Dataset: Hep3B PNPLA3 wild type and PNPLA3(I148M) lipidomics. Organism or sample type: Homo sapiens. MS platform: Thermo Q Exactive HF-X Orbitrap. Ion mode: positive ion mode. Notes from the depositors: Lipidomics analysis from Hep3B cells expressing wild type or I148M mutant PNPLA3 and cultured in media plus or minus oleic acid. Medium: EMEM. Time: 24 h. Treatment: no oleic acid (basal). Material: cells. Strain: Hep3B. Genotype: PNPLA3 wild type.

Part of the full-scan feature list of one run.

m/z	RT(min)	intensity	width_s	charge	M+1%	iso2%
780.5531	10.12	9.9e8	12	1	50	14
1560.0993	10.12	1.1e7	7	1	82	50
760.5125	10.13	1.1e7	9	1	45	-
1024.6770	10.15	3.0e7	7	1	52	19
776.5216	10.19	1.6e7	8	1	51	-
806.5686	10.21	2.9e8	15	1	52	16
718.5375	10.21	1.3e8	27	1	46	11
828.5506	10.21	1.1e7	14	1	45	-
597.4873	10.25	8.9e6	7	1	51	-
738.5063	10.27	1.9e8	8	1	43	13
768.5533	10.31	4.5e7	13	1	47	-
764.5218	10.36	2.0e8	10	1	49	13
601.5184	10.36	1.2e7	7	1	41	9
878.5742	10.36	1.2e7	6	1	43	14
623.5026	10.36	8.6e6	10	1	51	-
625.5186	10.40	9.9e6	7	1	47	-
667.6130	10.40	9.5e6	15	1	46	-
902.5743	10.42	1.1e7	7	1	52	-
685.6236	10.45	4.4e7	15	1	50	13
794.5687	10.46	5.3e7	13	1	50	14
339.2890	10.46	3.2e7	15	1	23	3
904.5891	10.46	1.0e7	10	1	55	18
775.5473	10.46	8.4e6	12	1	41	12
627.5338	10.46	7.9e6	10	1	49	14
792.5750	10.48	2.3e7	14	1	47	-
744.5531	10.49	9.3e7	23	1	46	12
665.6549	10.49	1.1e7	13	1	44	-
752.5211	10.56	2.6e7	9	1	49	-
786.5274	10.58	1.2e7	10	1	58	16
890.5743	10.58	9.8e6	6	1	49	17
613.5186	10.58	8.2e6	6	1	39	10
703.5741	10.61	1.5e9	10	1	44	11
725.5560	10.61	3.6e7	11	1	44	10
1406.1413	10.62	1.7e7	8	1	88	43
570.5467	10.67	4.5e7	7	1	40	8
759.5875	10.67	3.2e7	6	1	38	13
770.5686	10.68	3.3e7	11	1	49	13
1509.1354	10.68	1.4e7	6	1	97	47
685.6237	10.70	1.7e7	19	1	55	-
806.5687	10.71	1.3e9	9	1	51	14
1612.1305	10.73	2.1e7	6	1	114	57
828.5504	10.74	3.9e7	7	1	55	17
1512.0985	10.76	4.2e7	6	1	92	49
832.5840	10.79	2.5e8	11	1	55	15
738.6459	10.79	8.3e7	11	1	46	13
728.5192	10.79	7.7e7	9	1	46	-
1538.1144	10.79	1.5e7	10	1	89	52
706.5374	10.80	1.5e9	11	1	43	11
1412.0673	10.80	5.8e7	8	1	87	42
369.3510	10.82	1.6e7	9	1	27	-
754.5350	10.86	2.5e7	5	1	48	-
1438.0829	10.89	3.1e7	10	1	91	44
1470.0512	10.89	2.4e7	6	1	77	45
764.5216	10.90	8.6e8	5	1	48	13
623.5023	10.90	3.6e7	5	1	44	13
1528.0362	10.90	2.7e7	5	1	89	53
700.5724	10.90	1.4e7	7	1	56	-
1496.0676	10.92	4.4e7	6	1	92	48
1554.0522	10.92	1.5e7	6	1	109	56
729.5896	10.93	3.7e7	9	1	45	10
732.5530	10.98	2.6e9	18	1	45	12
1464.0986	10.98	7.2e7	10	1	90	41
726.7881	10.98	9.6e6	14	-	-	-
738.3869	10.98	8.9e6	14	-	-	-
1522.0829	10.99	3.4e7	8	1	108	49
1580.0653	10.99	8.3e6	7	1	84	47
790.5371	11.00	3.9e8	10	1	49	14
649.5184	11.00	1.3e7	9	1	43	-
1548.0986	11.02	8.1e6	7	1	90	45
1490.1143	11.03	3.0e7	13	1	80	38
928.5901	11.03	2.2e7	6	1	56	26
1572.0999	11.03	8.6e6	7	1	98	54
651.5344	11.05	1.5e7	6	1	57	-
1514.1142	11.06	4.4e7	11	1	90	67
1540.1301	11.08	2.3e7	15	1	105	57
1564.1298	11.09	2.1e7	8	1	100	66
782.5685	11.11	1.6e9	12	1	50	14
577.5188	11.14	1.4e7	10	1	48	-
804.5500	11.14	1.1e7	10	1	50	-
854.5747	11.14	9.9e6	8	1	62	-
1567.1468	11.16	7.7e6	19	-	-	-
690.5062	11.18	1.0e8	8	1	43	11
1590.1462	11.18	9.3e6	11	1	91	66
603.5337	11.19	1.6e7	11	1	42	-
880.5894	11.19	1.5e7	10	1	53	17
549.4869	11.19	1.1e7	8	1	39	-
808.5840	11.21	5.8e8	14	1	52	14
651.5343	11.22	7.7e6	9	1	60	-
836.5425	11.24	1.6e8	8	1	52	16
1474.0770	11.24	8.2e6	10	-	-	-
575.5025	11.25	9.7e6	10	1	43	-
716.5217	11.27	1.2e8	10	1	44	12
705.5896	11.27	2.4e7	10	1	47	10
1472.0673	11.28	1.2e7	12	1	104	-
1500.0894	11.28	8.5e6	9	-	-	-
1456.0353	11.28	8.3e6	7	1	89	37
1548.0997	11.28	8.2e6	10	1	115	-
740.5216	11.29	6.4e8	8	1	45	11
599.5026	11.29	3.4e7	8	1	39	12
1480.0359	11.29	2.1e7	6	1	94	46
1506.0521	11.31	1.8e7	6	1	110	46
1498.0834	11.32	2.2e7	8	1	100	-
758.5687	11.35	1.2e9	22	1	48	13
762.5272	11.35	2.8e7	28	1	49	-
1517.1351	11.35	1.5e7	15	1	62	-
904.5899	11.38	2.3e8	7	1	54	17
627.5339	11.38	1.9e8	7	1	45	11
887.5633	11.38	7.4e7	7	1	48	17
625.5183	11.40	2.6e7	11	1	48	-
1653.0949	11.40	2.1e7	7	1	97	53
1645.1245	11.40	8.3e6	8	1	110	48
766.5369	11.41	5.2e8	12	1	49	13
1532.0680	11.41	1.3e7	10	1	94	46
1524.0988	11.42	1.6e7	12	1	99	52
577.5184	11.44	3.2e7	12	1	40	9
1543.1496	11.47	1.1e7	11	1	52	19
930.6052	11.47	1.0e7	6	1	51	20
788.5426	11.48	1.2e7	12	-	-	-
792.5519	11.50	5.3e7	8	1	49	16
787.5934	11.50	1.7e7	15	-	-	-
663.4528	11.53	1.6e7	11	1	50	13
680.4791	11.53	9.1e6	13	1	51	-
716.5218	11.54	1.6e8	9	1	44	11
575.5026	11.54	1.2e7	9	1	46	-
780.5503	11.57	1.5e7	21	1	54	-
603.5337	11.57	8.1e6	13	1	46	-
717.5879	11.59	1.8e7	13	1	42	10
770.5687	11.59	1.8e7	13	1	51	-
812.5425	11.62	1.3e8	9	1	49	14
742.5373	11.63	2.1e8	10	1	47	13
820.5841	11.63	1.9e7	11	1	54	-
601.5182	11.63	1.4e7	10	1	39	-
846.5994	11.65	7.8e6	11	1	55	-
796.5839	11.66	2.7e7	13	1	52	14
748.5268	11.66	2.5e7	7	1	45	12
838.5579	11.70	4.8e7	9	1	52	17
720.5530	11.72	2.2e8	11	1	43	11
778.5373	11.75	2.8e7	8	1	50	-
804.5525	11.75	1.1e7	8	1	42	-
774.5424	11.75	1.1e7	9	1	58	-
753.6126	11.76	7.1e8	12	1	46	12
752.6064	11.76	4.6e7	12	-	-	-
775.5940	11.76	1.2e7	26	1	49	11
754.5364	11.79	1.4e7	14	1	45	-
756.6216	11.81	1.6e7	12	1	14	-
784.5842	11.82	5.5e8	20	1	50	14
834.5996	11.82	4.7e7	22	1	58	-
788.5429	11.82	1.8e7	10	1	49	-
808.5841	11.86	1.6e8	17	1	52	-
746.5688	11.88	5.7e8	18	1	47	12
711.5656	11.91	1.8e7	7	1	41	9
810.5992	11.94	1.9e8	24	1	48	14
742.5375	11.95	7.9e7	10	1	47	12
704.5217	11.98	3.0e7	10	1	44	-
766.5375	11.99	1.9e8	9	1	48	-
772.5843	12.01	2.1e8	31	1	48	13
906.6056	12.01	2.1e7	7	1	57	16
629.5495	12.01	2.0e7	7	1	52	16
792.5525	12.02	3.4e7	13	1	51	-
625.5185	12.02	8.7e6	9	1	43	-
768.5518	12.05	1.1e8	11	1	46	13
822.5997	12.05	2.2e7	19	1	55	16
796.5841	12.09	5.3e7	16	1	51	-
730.5374	12.09	5.1e7	10	1	45	-
724.5271	12.11	1.0e7	7	1	52	10
520.5084	12.15	6.5e7	8	1	37	7
538.5188	12.15	5.6e7	7	1	40	9
780.5523	12.15	2.6e7	13	1	52	-
754.5373	12.17	8.6e7	8	1	47	-
560.5007	12.17	1.7e7	8	1	40	8
750.5427	12.18	1.5e7	10	1	50	10
814.5583	12.25	5.5e7	11	1	49	14
838.5581	12.25	1.5e7	11	1	55	19
701.6183	12.30	1.3e7	30	-	-	-
798.5996	12.33	4.9e7	15	1	52	15
832.5820	12.37	9.0e6	18	1	53	-
794.6053	12.39	1.4e7	10	1	45	-
768.5897	12.39	9.4e6	11	1	53	14
860.6154	12.42	5.1e7	5	1	54	-
731.6056	12.43	1.5e8	6	1	47	12
834.5998	12.45	2.5e8	7	1	54	-
756.5514	12.45	1.7e7	12	1	46	-
742.5371	12.48	2.2e7	8	1	48	11
1468.1294	12.48	1.7e7	5	1	101	48
734.5686	12.49	1.4e9	8	1	44	12
1494.1453	12.51	5.1e7	9	1	94	45
906.6052	12.53	1.6e7	6	1	55	19
629.5494	12.53	1.3e7	6	1	50	-
862.6283	12.53	1.2e7	14	1	57	-
818.5684	12.55	1.7e7	8	1	54	-
760.5842	12.56	3.1e9	19	1	47	13
761.5053	12.56	9.0e6	8	-	-	-
1520.1615	12.58	9.8e7	14	1	102	50
766.7566	12.59	1.4e7	12	-	-	-
754.4860	12.59	1.4e7	12	-	-	-
1523.1716	12.61	1.8e7	14	-	-	-
792.5525	12.62	2.6e8	7	1	51	16
1552.1301	12.62	3.0e7	8	1	96	58
760.5205	12.62	1.6e7	12	-	-	-
651.5344	12.62	8.0e6	7	-	-	-
760.5021	12.63	1.8e7	19	-	-	-
760.6481	12.63	1.4e7	13	-	-	-
1546.1770	12.68	3.9e7	15	1	93	49
692.5219	12.68	9.6e6	6	1	35	-
786.5998	12.74	1.0e9	19	1	50	13
840.5739	12.74	9.0e6	9	1	53	14
820.5846	12.75	8.4e6	9	1	43	24
1478.1142	12.78	1.7e7	10	1	96	49
718.5374	12.79	3.4e8	10	1	42	11
577.5184	12.79	2.8e7	10	1	40	7
757.6211	12.81	1.1e7	11	1	54	-
1572.1915	12.81	8.9e6	18	-	-	-
1504.1302	12.82	2.1e7	12	1	96	45
1462.0834	12.82	1.1e7	10	1	93	47
984.8770	12.84	2.2e7	6	-	-	-
808.5819	12.84	1.0e7	20	-	-	-
836.6154	12.87	5.6e7	28	1	55	17
744.5532	12.88	3.8e8	10	1	47	13
603.5340	12.88	2.3e7	10	1	48	-
1530.1415	12.88	1.0e7	20	1	90	-
1488.0986	12.89	9.8e6	8	1	92	-
810.5999	12.92	4.1e8	16	1	52	-
1512.0997	12.94	1.0e7	8	1	96	55
983.8739	12.97	2.9e7	8	-	-	-
1554.1458	12.98	1.2e7	15	1	86	45
1528.1308	13.01	1.5e7	12	1	98	-
1578.1465	13.01	9.2e6	10	1	103	70
768.5531	13.02	1.4e9	9	1	49	13
1536.0993	13.02	9.4e7	7	1	96	48
627.5340	13.02	7.2e7	9	1	44	11
790.5611	13.08	4.8e7	15	1	46	-
605.5499	13.08	9.1e6	14	1	46	12
794.5681	13.09	1.0e8	7	1	49	16
748.5848	13.14	6.7e7	16	1	46	12
789.6093	13.21	1.6e7	24	1	13	-
744.5534	13.25	2.1e8	8	1	45	13
603.5342	13.25	1.4e7	8	1	40	-
758.2214	13.33	8.7e6	16	1	67	56
808.5821	13.36	2.6e7	25	-	-	-
908.6215	13.36	1.4e7	6	1	56	17
631.5654	13.37	1.5e7	6	1	42	11
776.5585	13.41	1.8e7	8	1	54	16
756.5531	13.41	1.2e7	10	1	53	-
809.5859	13.43	1.3e7	26	-	-	-
563.4641	13.47	8.2e6	6	1	39	7
589.4798	13.56	1.3e7	10	1	36	9
634.5400	13.58	1.5e7	6	1	42	11
639.4955	13.58	1.1e7	6	1	45	10
584.5245	13.58	1.1e7	8	1	30	8
820.5838	13.59	1.3e7	7	1	46	-
774.6003	13.60	2.1e8	26	1	48	13
758.5690	13.60	2.5e7	13	1	49	-
718.5738	13.60	1.2e7	17	1	42	-
800.6158	13.62	9.1e7	20	1	48	14
796.5823	13.62	2.2e7	22	-	-	-
660.5558	13.62	1.1e7	10	1	45	13
615.4955	13.62	8.7e6	9	1	37	-
794.5687	13.64	4.3e7	8	1	53	-
770.5690	13.67	1.3e8	8	1	47	14
813.6190	13.68	7.7e7	22	-	-	-
732.5532	13.68	4.4e7	13	1	47	-
839.6346	13.68	1.9e7	22	1	32	8
744.5899	13.68	1.3e7	21	1	40	-
812.6157	13.73	1.5e8	22	-	-	-
838.6310	13.73	3.7e7	21	-	-	-
814.6221	13.73	2.2e7	21	1	20	-
834.5978	13.73	1.2e7	19	1	50	-
797.5864	13.73	1.1e7	21	-	-	-
752.5586	13.82	1.6e7	8	1	50	11
782.5683	13.88	2.3e7	10	1	53	-
548.5398	13.91	1.4e7	7	1	42	-
566.5503	13.91	1.3e7	7	1	41	9
588.5322	13.91	1.0e7	7	1	39	8
615.4955	13.92	1.0e7	7	1	43	9
641.5112	13.95	8.5e6	8	1	42	10
746.6049	13.98	3.0e7	27	-	-	-
720.5893	14.06	9.8e6	26	-	-	-
747.6083	14.07	1.4e7	26	1	20	3
796.5844	14.12	5.4e7	8	1	50	14
846.5998	14.15	8.4e6	7	1	61	26
770.5690	14.18	1.2e8	7	1	46	-
785.6525	14.24	5.8e7	12	1	50	14
759.6369	14.31	5.6e7	19	1	49	12
864.6466	14.31	1.4e7	29	1	55	18
822.5991	14.33	2.8e7	7	1	56	-
784.5833	14.33	1.3e7	22	1	45	-
836.6133	14.33	1.2e7	13	1	48	-
720.5530	14.36	1.2e7	8	1	42	12
814.6310	14.37	2.4e8	18	1	51	15
762.6000	14.39	2.7e8	15	1	47	12
772.5843	14.39	6.5e7	10	1	48	-
811.6678	14.40	1.3e8	14	1	53	15
788.6521	14.42	1.1e7	6	1	44	12
788.6815	14.42	9.5e6	16	1	43	-
1534.1775	14.46	1.1e7	11	1	101	57
788.6157	14.48	7.8e8	26	1	50	14
746.5688	14.48	3.1e8	9	1	45	12
605.5497	14.48	2.2e7	9	1	40	11
768.5512	14.48	1.0e7	10	1	39	-
1492.1301	14.48	8.2e6	7	1	99	44
822.5994	14.53	2.6e7	9	1	52	14
832.2399	14.55	1.3e7	12	1	84	65
810.5977	14.58	3.6e7	36	1	51	-
1150.7816	14.58	1.4e7	6	1	72	26
785.6528	14.69	5.9e7	16	1	52	15
796.5842	14.69	2.7e7	7	1	52	29
838.6310	14.80	1.1e7	20	1	51	-
840.6464	14.81	1.3e7	31	1	50	16
1134.7872	14.95	1.3e7	7	1	63	25
772.5848	15.05	2.9e7	8	1	49	-
799.6682	15.07	4.9e7	16	1	52	16
804.5900	15.08	1.2e7	7	1	50	19
591.4955	15.13	1.5e7	8	1	37	9
1186.0178	15.13	1.2e7	8	1	84	35
313.2734	15.14	3.8e7	8	1	21	3
586.5401	15.14	2.1e7	7	1	38	9
551.5030	15.14	1.1e7	6	1	41	9
612.5558	15.16	6.5e7	9	1	43	10
617.5111	15.16	3.1e7	11	1	41	10
577.5186	15.16	2.3e7	8	1	42	8
1108.7711	15.17	1.8e7	7	1	66	27
1212.0334	15.17	1.2e7	10	1	79	35
633.4850	15.17	9.3e6	11	1	40	12
339.2891	15.19	4.0e7	9	1	25	3
603.5342	15.19	1.2e7	7	1	39	10
638.5714	15.20	4.6e7	7	1	44	11
643.5266	15.22	1.9e7	8	1	42	-
1238.0490	15.22	8.0e6	7	1	77	37
662.5714	15.26	3.8e7	6	1	44	11
667.5267	15.28	2.6e7	6	1	49	12
798.6000	15.28	9.8e6	8	1	47	17
683.5006	15.28	9.5e6	6	1	49	16
802.6319	15.32	1.3e7	33	1	53	15
773.6535	15.36	1.3e7	21	1	50	-
780.5900	15.46	9.9e6	7	1	56	11
906.2591	15.56	1.3e7	8	1	89	78
799.6686	15.65	2.3e7	15	1	50	16
646.6130	15.68	4.5e7	6	1	48	11
628.6025	15.68	3.5e7	6	1	49	13
668.5946	15.68	3.0e7	6	1	45	11
690.6503	15.68	9.3e6	6	1	50	12
810.6815	15.71	2.4e7	5	1	55	14
832.6622	15.71	8.4e6	6	1	57	16
813.6839	15.79	4.7e8	14	1	53	15
835.6655	15.79	4.7e7	12	1	55	16
774.6005	15.83	2.3e7	8	1	52	14
800.6159	15.84	9.6e6	23	1	48	-
602.5866	15.88	1.6e7	6	1	41	17
848.6154	15.88	7.9e6	6	1	54	-
620.5972	15.89	1.7e7	6	1	48	11
642.5790	15.89	1.0e7	6	1	48	11
784.6656	15.90	1.8e7	5	1	53	14
850.6300	15.97	1.3e7	7	1	61	20
816.6474	15.99	3.5e7	27	1	53	15
787.6684	16.01	1.4e8	20	-	-	-
809.6502	16.01	1.2e7	17	1	54	-
843.6660	16.01	1.0e7	26	1	28	-
788.6716	16.07	7.0e7	20	1	27	-
842.6627	16.08	1.9e7	27	-	-	-
1339.8819	16.13	9.6e6	6	1	73	31
656.5947	16.13	9.5e6	6	1	56	15
634.6128	16.13	9.1e6	6	1	49	12
616.6027	16.13	7.8e6	6	1	44	12
790.6311	16.14	1.4e7	20	1	49	13
824.6152	16.17	2.7e7	6	1	51	19
1152.7973	16.19	8.5e6	5	1	66	27
645.5424	16.44	1.2e7	12	1	47	11
640.5871	16.44	1.0e7	11	-	-	-
1136.8025	16.47	2.7e7	5	1	65	28
671.5581	16.47	7.8e6	5	1	44	11
666.6025	16.49	9.3e6	7	1	54	-
827.6997	16.50	1.1e7	14	1	56	-
619.5268	16.53	1.1e7	5	1	37	10
614.5715	16.53	9.9e6	5	1	45	8
634.6129	16.53	9.3e6	5	1	46	15
798.6814	16.53	8.6e6	5	1	47	13
648.6287	16.70	1.0e8	5	1	47	11
630.6182	16.70	8.0e7	5	1	47	23
670.6104	16.70	4.4e7	6	1	47	12
692.6660	16.70	1.3e7	6	1	46	11
801.6843	16.76	4.8e7	18	1	53	14
967.8795	16.76	1.6e7	6	1	68	24
606.6179	16.85	1.6e7	5	1	45	10
622.6130	16.88	2.7e7	5	1	47	11
604.6025	16.88	2.4e7	5	1	47	-
644.5950	16.88	1.8e7	5	1	44	10
876.6459	17.05	1.0e7	6	1	51	23
812.6969	17.08	4.8e7	5	1	52	-
794.6862	17.08	1.3e7	5	1	53	18
834.6786	17.08	1.2e7	5	1	57	17
648.6286	17.11	6.5e7	5	1	46	13
630.6180	17.11	4.9e7	5	1	49	14
670.6103	17.11	3.3e7	6	1	47	12
692.6659	17.11	9.5e6	5	1	42	12
841.7153	17.11	9.0e6	18	1	60	19
802.6315	17.13	8.0e6	7	1	50	13
852.6461	17.29	2.1e7	5	1	58	18
870.6937	17.29	1.1e7	15	1	56	17
844.6781	17.29	1.1e7	19	1	56	25
967.8791	17.34	3.0e7	6	1	70	25
